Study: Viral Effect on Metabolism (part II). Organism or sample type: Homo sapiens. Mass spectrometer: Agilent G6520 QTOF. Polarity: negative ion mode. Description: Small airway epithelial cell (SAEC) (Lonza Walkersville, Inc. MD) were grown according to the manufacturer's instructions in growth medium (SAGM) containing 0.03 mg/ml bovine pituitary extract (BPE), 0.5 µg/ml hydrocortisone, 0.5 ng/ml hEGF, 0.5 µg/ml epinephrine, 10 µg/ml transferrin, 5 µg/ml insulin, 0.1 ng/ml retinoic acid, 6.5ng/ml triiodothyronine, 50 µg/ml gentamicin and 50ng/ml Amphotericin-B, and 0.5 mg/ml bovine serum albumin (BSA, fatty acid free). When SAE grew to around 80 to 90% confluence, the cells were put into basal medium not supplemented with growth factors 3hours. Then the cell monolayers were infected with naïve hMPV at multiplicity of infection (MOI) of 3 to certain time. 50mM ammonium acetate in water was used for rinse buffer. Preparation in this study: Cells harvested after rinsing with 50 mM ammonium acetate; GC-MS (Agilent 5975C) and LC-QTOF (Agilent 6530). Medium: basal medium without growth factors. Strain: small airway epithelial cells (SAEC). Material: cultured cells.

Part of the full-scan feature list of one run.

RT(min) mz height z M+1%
21.96 94.981 9.5e2 - -
21.96 409.277 8.0e2 - -
21.96 477.325 7.4e2 - -
21.99 423.275 1.2e3 - -
21.99 271.029 1.1e3 - -
22.01 249.024 1.6e3 - -
22.01 288.907 1.2e3 - -
22.01 297.027 9.7e2 - -
22.01 116.999 9.6e2 - -
22.01 312.985 9.4e2 - -
22.01 706.994 8.4e2 - -
22.06 565.321 7.6e2 - -
22.08 196.905 8.8e2 - -
22.08 391.248 8.5e2 - -
22.08 463.282 8.2e2 - -
22.09 171.139 1.2e3 - -
22.11 435.286 1.6e3 - -
22.11 416.958 8.0e2 - -
22.11 312.990 7.8e2 - -
22.13 475.301 9.2e2 - -
22.13 253.217 9.2e2 - -
22.13 255.023 8.2e2 - -
22.14 173.078 1.0e3 - -
22.16 234.920 1.5e3 - -
22.16 204.912 1.1e3 - -
22.16 232.177 8.1e2 - -
22.16 298.912 7.5e2 - -
22.19 176.931 1.7e3 - -
22.19 276.222 1.4e3 - -
22.19 365.237 1.0e3 - -
22.19 583.346 9.5e2 - -
22.19 297.026 8.3e2 - -
22.19 271.080 7.4e2 - -
22.23 216.920 7.8e2 - -
22.26 275.105 8.9e2 - -
22.26 608.382 7.7e2 - -
22.28 271.024 8.1e2 - -
22.29 534.807 8.6e2 - -
22.29 255.020 7.8e2 - -
22.31 312.987 1.3e3 - -
